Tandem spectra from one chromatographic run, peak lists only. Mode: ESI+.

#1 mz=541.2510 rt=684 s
```
523.224 | 100.0%
522.196 | 40.1%
524.213 | 31.4%
287.146 | 22.2%
496.143 | 20.0%
513.272 | 17.8%
505.174 | 17.3%
495.202 | 16.0%
451.238 | 15.9%
494.284 | 15.0%
426.155 | 14.7%
512.225 | 13.4%
481.052 | 11.6%
514.097 | 10.5%
425.093 | 10.4%
395.116 | 10.4%
359.192 | 10.3%
497.270 | 8.8%
```

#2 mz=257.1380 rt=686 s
```
229.192 | 100.0%
239.157 | 94.0%
221.187 | 17.3%
211.130 | 7.4%
229.800 | 6.0%
```

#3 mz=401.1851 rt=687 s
```
383.166 | 100.0%
345.052 | 12.8%
327.100 | 12.2%
373.218 | 11.6%
384.218 | 7.7%
355.150 | 5.7%
382.387 | 5.6%
257.141 | 4.2%
372.179 | 4.0%
```

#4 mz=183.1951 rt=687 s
```
155.200 | 100.0%
127.082 | 18.5%
156.167 | 8.4%
70.087 | 6.2%
139.136 | 5.6%
```

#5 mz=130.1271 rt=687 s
```
84.032 | 100.0%
112.183 | 4.9%
```

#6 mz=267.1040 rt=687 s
```
223.067 | 100.0%
249.106 | 72.9%
239.110 | 37.9%
211.061 | 19.4%
238.090 | 15.7%
221.123 | 9.2%
170.112 | 6.8%
169.137 | 5.8%
207.066 | 5.3%
223.919 | 4.9%
248.098 | 4.2%
```

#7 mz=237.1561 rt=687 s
```
219.257 | 100.0%
82.077 | 72.9%
190.168 | 35.5%
84.041 | 32.0%
209.120 | 29.9%
208.212 | 24.4%
218.160 | 18.6%
166.061 | 13.0%
136.086 | 11.7%
191.233 | 9.3%
192.066 | 8.9%
209.939 | 8.6%
220.187 | 8.3%
167.038 | 6.6%
156.068 | 6.3%
123.035 | 6.2%
152.023 | 6.2%
194.973 | 5.7%
```

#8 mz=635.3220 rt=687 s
```
591.297 | 100.0%
617.216 | 76.9%
616.246 | 63.3%
547.289 | 61.4%
353.251 | 47.5%
265.111 | 42.1%
309.189 | 40.4%
397.204 | 33.8%
415.324 | 30.7%
590.295 | 30.5%
503.196 | 29.7%
221.192 | 28.1%
618.142 | 21.4%
441.230 | 20.6%
574.693 | 19.9%
606.149 | 18.8%
459.190 | 18.3%
588.174 | 17.3%
```

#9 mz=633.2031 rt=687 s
```
615.213 | 100.0%
614.269 | 85.4%
616.164 | 58.8%
572.221 | 40.3%
566.356 | 32.9%
596.229 | 31.3%
605.242 | 25.1%
502.135 | 23.5%
597.202 | 16.5%
567.273 | 14.4%
548.061 | 14.4%
520.178 | 14.3%
503.154 | 13.7%
588.263 | 12.5%
587.325 | 11.8%
573.135 | 11.4%
617.142 | 9.8%
584.157 | 9.7%
```

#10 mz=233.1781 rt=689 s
```
205.127 | 100.0%
165.103 | 97.6%
177.090 | 58.7%
149.134 | 58.0%
148.077 | 22.7%
120.083 | 6.5%
204.192 | 6.2%
206.050 | 5.3%
163.050 | 4.7%
137.082 | 4.3%
```

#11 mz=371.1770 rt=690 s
```
120.096 | 100.0%
252.128 | 60.2%
343.116 | 16.4%
252.993 | 10.3%
353.192 | 7.6%
308.193 | 4.7%
121.053 | 4.2%
```

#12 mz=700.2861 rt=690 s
```
682.262 | 100.0%
358.130 | 74.7%
672.294 | 51.0%
683.196 | 32.5%
415.172 | 31.1%
579.232 | 30.6%
330.241 | 30.5%
625.228 | 21.2%
286.074 | 19.4%
233.229 | 16.1%
359.148 | 15.5%
490.163 | 14.6%
245.142 | 13.2%
530.252 | 11.1%
417.209 | 10.8%
626.244 | 9.1%
355.044 | 9.0%
587.133 | 9.0%
```

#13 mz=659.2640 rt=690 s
```
546.256 | 100.0%
518.116 | 47.2%
449.179 | 42.8%
519.116 | 17.1%
615.224 | 12.6%
547.093 | 11.7%
609.585 | 9.6%
645.724 | 9.3%
636.648 | 9.3%
500.337 | 8.6%
431.222 | 8.3%
630.272 | 8.0%
624.276 | 8.0%
547.943 | 7.8%
528.258 | 7.8%
346.261 | 7.7%
459.203 | 6.5%
641.252 | 6.2%
```

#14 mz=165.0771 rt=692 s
```
108.041 | 100.0%
137.036 | 56.0%
80.101 | 15.6%
109.040 | 12.0%
148.013 | 11.3%
136.082 | 9.8%
147.021 | 6.8%
123.068 | 4.2%
```

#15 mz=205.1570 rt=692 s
```
149.023 | 100.0%
176.152 | 27.3%
178.164 | 12.7%
177.162 | 11.4%
137.058 | 10.5%
188.136 | 10.2%
132.046 | 9.1%
148.100 | 8.6%
163.140 | 7.5%
150.074 | 7.4%
121.103 | 6.1%
160.164 | 5.0%
120.056 | 4.8%
```

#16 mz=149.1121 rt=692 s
```
120.113 | 100.0%
132.057 | 73.1%
121.106 | 58.1%
108.045 | 20.8%
122.070 | 15.8%
94.091 | 5.7%
```

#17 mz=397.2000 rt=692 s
```
369.143 | 100.0%
368.223 | 25.4%
284.076 | 17.1%
227.056 | 14.9%
211.166 | 8.6%
379.226 | 7.7%
370.106 | 7.6%
172.115 | 6.0%
351.246 | 4.7%
```

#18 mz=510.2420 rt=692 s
```
492.193 | 100.0%
444.152 | 84.2%
491.091 | 60.6%
482.237 | 58.6%
481.237 | 48.5%
466.132 | 40.9%
493.184 | 35.1%
379.199 | 32.4%
397.203 | 28.1%
474.270 | 27.1%
446.221 | 26.2%
465.131 | 22.2%
441.131 | 21.9%
463.114 | 21.3%
396.185 | 20.2%
483.216 | 20.1%
351.174 | 19.6%
378.088 | 18.5%
```

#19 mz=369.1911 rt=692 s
```
267.141 | 100.0%
284.139 | 92.0%
295.095 | 60.7%
272.216 | 42.6%
138.179 | 25.7%
268.125 | 16.6%
352.221 | 14.0%
227.106 | 13.7%
295.956 | 9.2%
254.040 | 6.0%
273.282 | 5.7%
199.058 | 5.4%
187.205 | 4.3%
350.329 | 4.3%
237.882 | 4.2%
```

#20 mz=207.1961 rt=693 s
```
120.106 | 100.0%
162.047 | 67.8%
87.041 | 30.4%
144.071 | 7.7%
```

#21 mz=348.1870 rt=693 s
```
235.073 | 100.0%
303.163 | 45.0%
320.131 | 17.5%
302.125 | 10.9%
330.185 | 9.8%
329.119 | 6.2%
321.255 | 5.2%
331.144 | 4.8%
319.117 | 4.4%
207.103 | 4.1%
304.078 | 4.0%
```

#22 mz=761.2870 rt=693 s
```
743.266 | 100.0%
742.343 | 95.2%
744.224 | 26.1%
733.330 | 18.8%
716.120 | 18.6%
734.277 | 16.6%
647.318 | 15.7%
725.235 | 14.0%
732.286 | 14.0%
579.750 | 13.0%
505.441 | 11.7%
493.273 | 11.4%
714.190 | 11.2%
739.917 | 10.6%
557.852 | 9.6%
665.166 | 9.3%
671.034 | 8.7%
594.744 | 8.6%
```

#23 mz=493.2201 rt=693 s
```
436.180 | 100.0%
465.223 | 38.5%
380.115 | 29.7%
408.188 | 19.4%
436.927 | 14.0%
476.166 | 9.8%
475.147 | 7.5%
271.210 | 5.7%
409.014 | 4.1%
448.150 | 4.0%
```

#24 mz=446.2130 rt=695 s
```
418.159 | 100.0%
419.149 | 22.9%
188.075 | 20.0%
428.143 | 17.1%
318.118 | 10.0%
429.074 | 6.1%
401.144 | 6.1%
299.163 | 5.4%
375.163 | 5.1%
290.171 | 4.9%
```

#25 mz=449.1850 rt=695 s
```
318.119 | 100.0%
279.178 | 89.0%
171.071 | 22.8%
336.199 | 19.6%
319.117 | 17.8%
431.178 | 17.4%
403.186 | 16.3%
280.134 | 12.9%
420.147 | 6.5%
290.131 | 6.2%
432.175 | 5.0%
143.075 | 4.3%
```

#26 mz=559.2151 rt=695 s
```
531.239 | 100.0%
541.270 | 33.4%
446.152 | 24.4%
532.251 | 22.3%
431.175 | 17.5%
514.191 | 14.6%
542.203 | 11.7%
403.298 | 6.9%
515.120 | 6.4%
318.115 | 5.1%
335.162 | 5.1%
488.173 | 5.1%
447.187 | 4.8%
432.132 | 4.1%
```

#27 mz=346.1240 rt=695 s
```
261.129 | 100.0%
329.148 | 55.3%
328.152 | 28.3%
299.080 | 13.2%
262.736 | 12.2%
277.101 | 10.9%
259.190 | 10.1%
260.070 | 9.5%
302.062 | 9.1%
300.052 | 8.3%
289.167 | 8.0%
274.093 | 6.4%
201.992 | 6.0%
241.018 | 5.5%
316.963 | 5.0%
327.208 | 4.9%
231.930 | 4.9%
278.121 | 4.8%
```

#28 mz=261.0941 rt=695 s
```
191.097 | 100.0%
219.084 | 74.4%
233.008 | 14.7%
163.107 | 12.4%
191.983 | 8.9%
146.019 | 6.8%
205.080 | 6.1%
232.103 | 5.9%
220.124 | 4.8%
107.021 | 4.5%
174.009 | 4.3%
```

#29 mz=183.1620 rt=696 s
```
155.142 | 100.0%
138.115 | 90.3%
127.144 | 12.9%
156.107 | 6.5%
139.110 | 5.6%
70.006 | 5.3%
```

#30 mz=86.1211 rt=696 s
```
69.067 | 100.0%
68.025 | 4.9%
```

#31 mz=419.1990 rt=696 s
```
401.135 | 100.0%
291.041 | 39.7%
402.139 | 30.6%
373.182 | 22.8%
374.176 | 18.6%
275.081 | 18.5%
247.061 | 13.9%
308.108 | 10.6%
292.041 | 6.8%
263.105 | 6.1%
309.005 | 5.6%
276.071 | 4.6%
375.168 | 4.3%
```

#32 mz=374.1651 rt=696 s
```
291.015 | 100.0%
356.100 | 48.6%
291.992 | 28.5%
290.131 | 21.5%
328.075 | 13.2%
263.054 | 13.0%
357.109 | 11.1%
309.055 | 9.1%
329.207 | 6.3%
358.091 | 4.9%
302.982 | 4.4%
```

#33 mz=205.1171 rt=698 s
```
149.076 | 100.0%
188.073 | 91.9%
146.054 | 58.8%
120.093 | 54.7%
177.140 | 45.5%
187.133 | 44.9%
170.034 | 40.5%
163.103 | 37.6%
122.122 | 26.2%
160.126 | 24.0%
176.143 | 19.8%
162.130 | 17.8%
94.079 | 16.5%
164.124 | 15.0%
178.064 | 14.4%
121.106 | 14.1%
150.093 | 13.0%
132.108 | 12.8%
```

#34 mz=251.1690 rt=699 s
```
205.180 | 100.0%
139.120 | 37.2%
94.053 | 16.0%
195.069 | 16.0%
206.168 | 14.9%
233.118 | 14.4%
151.033 | 8.6%
149.068 | 5.7%
82.100 | 4.3%
```

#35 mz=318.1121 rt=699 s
```
171.101 | 100.0%
120.132 | 37.1%
290.123 | 25.5%
273.120 | 14.1%
143.061 | 5.3%
```

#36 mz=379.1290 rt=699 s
```
243.049 | 100.0%
244.045 | 76.6%
362.144 | 44.1%
245.057 | 19.1%
363.081 | 7.5%
319.141 | 5.9%
361.203 | 5.3%
275.137 | 5.2%
344.101 | 4.5%
```

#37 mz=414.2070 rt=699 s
```
283.055 | 100.0%
255.098 | 53.5%
284.028 | 17.0%
396.153 | 12.6%
256.100 | 11.0%
357.213 | 9.9%
279.277 | 4.8%
```

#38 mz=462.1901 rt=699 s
```
426.187 | 100.0%
414.173 | 70.6%
444.266 | 39.4%
295.107 | 15.3%
283.130 | 14.1%
427.461 | 9.8%
331.289 | 9.0%
443.115 | 7.0%
445.395 | 6.7%
433.157 | 6.0%
302.968 | 4.6%
415.097 | 4.1%
```

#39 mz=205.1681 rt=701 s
```
149.074 | 100.0%
188.121 | 88.6%
146.116 | 67.0%
120.047 | 50.8%
177.138 | 49.1%
187.200 | 47.0%
170.064 | 41.0%
163.082 | 40.2%
98.114 | 30.2%
122.070 | 28.2%
160.111 | 22.0%
176.143 | 20.7%
162.019 | 19.8%
164.091 | 15.6%
94.129 | 14.1%
189.035 | 13.0%
121.093 | 12.9%
148.137 | 12.9%
```

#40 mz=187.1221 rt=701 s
```
144.052 | 100.0%
145.013 | 14.1%
131.133 | 13.3%
145.992 | 10.4%
170.089 | 8.9%
142.093 | 6.6%
159.048 | 6.4%
158.005 | 6.3%
117.051 | 5.6%
160.033 | 4.9%
130.132 | 4.8%
```

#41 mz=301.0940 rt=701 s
```
273.049 | 100.0%
283.131 | 45.8%
272.146 | 31.2%
274.059 | 27.0%
282.117 | 20.5%
254.169 | 19.5%
255.162 | 18.5%
256.007 | 17.6%
187.016 | 16.3%
187.942 | 13.9%
257.093 | 10.9%
284.018 | 9.9%
258.155 | 9.6%
270.081 | 8.8%
189.017 | 5.7%
228.048 | 5.6%
199.069 | 5.6%
238.994 | 5.4%
```

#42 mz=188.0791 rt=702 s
```
144.025 | 100.0%
160.067 | 17.3%
146.181 | 16.7%
158.876 | 6.9%
169.957 | 6.2%
```

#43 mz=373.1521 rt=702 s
```
284.100 | 100.0%
170.973 | 33.7%
203.135 | 29.0%
355.143 | 19.9%
285.066 | 9.2%
256.089 | 8.8%
327.143 | 4.8%
```

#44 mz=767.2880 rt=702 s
```
748.359 | 100.0%
749.241 | 91.9%
750.277 | 82.1%
667.109 | 78.3%
757.489 | 71.9%
740.354 | 66.8%
565.251 | 54.8%
733.565 | 47.7%
439.027 | 47.0%
484.131 | 42.7%
700.355 | 41.3%
736.207 | 40.8%
730.349 | 40.6%
622.250 | 38.2%
732.344 | 37.1%
589.084 | 35.6%
728.234 | 34.3%
515.862 | 32.5%
```

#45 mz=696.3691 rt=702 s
```
668.453 | 100.0%
678.299 | 80.2%
565.315 | 76.6%
679.533 | 48.9%
669.291 | 25.2%
537.241 | 24.8%
526.150 | 20.8%
621.495 | 20.2%
583.350 | 17.1%
452.196 | 15.3%
397.215 | 12.5%
454.218 | 12.1%
584.376 | 11.1%
566.397 | 10.9%
452.991 | 10.8%
667.396 | 10.1%
413.256 | 10.0%
369.256 | 9.1%
```

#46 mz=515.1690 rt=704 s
```
402.196 | 100.0%
273.125 | 37.9%
344.125 | 36.1%
498.144 | 34.3%
188.079 | 33.4%
403.143 | 26.8%
245.152 | 23.5%
345.147 | 18.0%
316.200 | 16.6%
497.291 | 15.0%
231.118 | 13.0%
203.178 | 12.7%
472.157 | 10.4%
274.013 | 7.6%
242.106 | 5.4%
317.130 | 5.2%
470.146 | 4.8%
246.031 | 4.7%
```

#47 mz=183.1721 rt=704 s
```
155.136 | 100.0%
138.107 | 99.6%
127.124 | 12.1%
156.102 | 8.8%
69.990 | 6.0%
139.156 | 6.0%
```

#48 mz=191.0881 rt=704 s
```
163.139 | 100.0%
149.160 | 24.9%
164.092 | 13.5%
135.153 | 4.5%
```

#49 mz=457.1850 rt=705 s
```
439.151 | 100.0%
391.122 | 33.1%
440.108 | 18.7%
392.153 | 7.3%
313.165 | 6.9%
421.109 | 5.3%
438.254 | 4.5%
```

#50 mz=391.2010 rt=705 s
```
345.118 | 100.0%
244.142 | 96.6%
198.057 | 60.1%
346.102 | 44.8%
245.052 | 23.6%
171.069 | 17.5%
198.985 | 9.6%
175.102 | 7.1%
143.057 | 6.6%
128.111 | 6.1%
130.068 | 5.3%
```

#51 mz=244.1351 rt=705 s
```
198.170 | 100.0%
216.098 | 72.6%
226.133 | 19.9%
200.093 | 16.6%
200.968 | 11.3%
215.123 | 10.6%
225.171 | 7.5%
202.006 | 7.3%
170.118 | 6.8%
227.226 | 6.3%
196.807 | 5.7%
199.113 | 5.6%
188.105 | 4.6%
202.885 | 4.0%
```

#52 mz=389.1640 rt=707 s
```
318.149 | 100.0%
361.204 | 68.8%
276.086 | 23.1%
319.148 | 18.3%
362.176 | 14.5%
294.097 | 11.3%
205.133 | 10.5%
185.059 | 9.6%
371.134 | 9.4%
242.096 | 7.2%
177.168 | 6.4%
237.070 | 5.7%
```

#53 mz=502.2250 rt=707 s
```
459.179 | 100.0%
474.232 | 85.0%
484.249 | 40.8%
431.208 | 38.4%
318.173 | 29.2%
279.133 | 27.2%
457.242 | 27.1%
417.112 | 21.0%
389.242 | 20.4%
475.210 | 20.4%
355.241 | 16.1%
344.150 | 13.0%
460.136 | 12.7%
485.303 | 11.4%
432.400 | 9.7%
483.253 | 9.4%
456.288 | 7.7%
298.133 | 6.6%
```

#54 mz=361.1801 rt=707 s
```
287.141 | 100.0%
177.141 | 43.6%
344.090 | 31.7%
259.143 | 16.4%
242.182 | 9.4%
288.080 | 8.5%
197.093 | 8.4%
343.159 | 7.3%
318.089 | 7.0%
248.037 | 5.3%
132.102 | 5.0%
345.045 | 4.9%
```

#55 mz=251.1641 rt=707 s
```
205.101 | 100.0%
233.098 | 20.9%
139.048 | 19.6%
206.046 | 10.7%
224.187 | 9.2%
94.051 | 7.8%
151.052 | 6.2%
166.089 | 6.0%
132.047 | 4.1%
```

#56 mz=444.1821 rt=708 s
```
313.118 | 100.0%
285.116 | 64.9%
314.076 | 34.3%
286.054 | 21.8%
357.178 | 20.5%
426.183 | 14.0%
358.197 | 7.2%
427.144 | 5.6%
376.231 | 4.1%
```

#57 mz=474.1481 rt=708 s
```
456.173 | 100.0%
343.086 | 62.4%
315.105 | 30.7%
313.114 | 26.7%
457.252 | 19.5%
444.233 | 18.0%
297.019 | 8.4%
316.171 | 7.6%
376.198 | 6.8%
426.131 | 6.2%
344.097 | 6.2%
428.165 | 5.5%
314.067 | 4.6%
```

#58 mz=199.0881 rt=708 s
```
181.002 | 100.0%
139.097 | 33.7%
```

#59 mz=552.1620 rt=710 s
```
534.225 | 100.0%
533.214 | 88.3%
524.179 | 82.4%
535.241 | 76.3%
523.309 | 29.4%
525.153 | 26.5%
390.037 | 23.4%
486.206 | 21.8%
491.565 | 21.5%
455.202 | 20.2%
489.196 | 18.9%
515.190 | 17.8%
381.199 | 17.7%
522.322 | 16.1%
464.172 | 15.1%
436.162 | 13.7%
399.271 | 13.5%
468.327 | 13.2%
```

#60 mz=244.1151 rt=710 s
```
199.097 | 100.0%
216.099 | 47.3%
200.059 | 24.9%
172.060 | 13.5%
198.086 | 10.2%
173.066 | 7.8%
217.068 | 7.5%
```

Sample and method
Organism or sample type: Trichophyton erinacei
MS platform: Orbitrap Fusion
Sample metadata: extract: HP-20 resin, acetone eluate; medium: Sabouraud dextrose broth; material: culture broth extract; strain: IMI 101051
Dataset: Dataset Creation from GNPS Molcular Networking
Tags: Hedgehog, Trichophyton, Benzylpenicillin
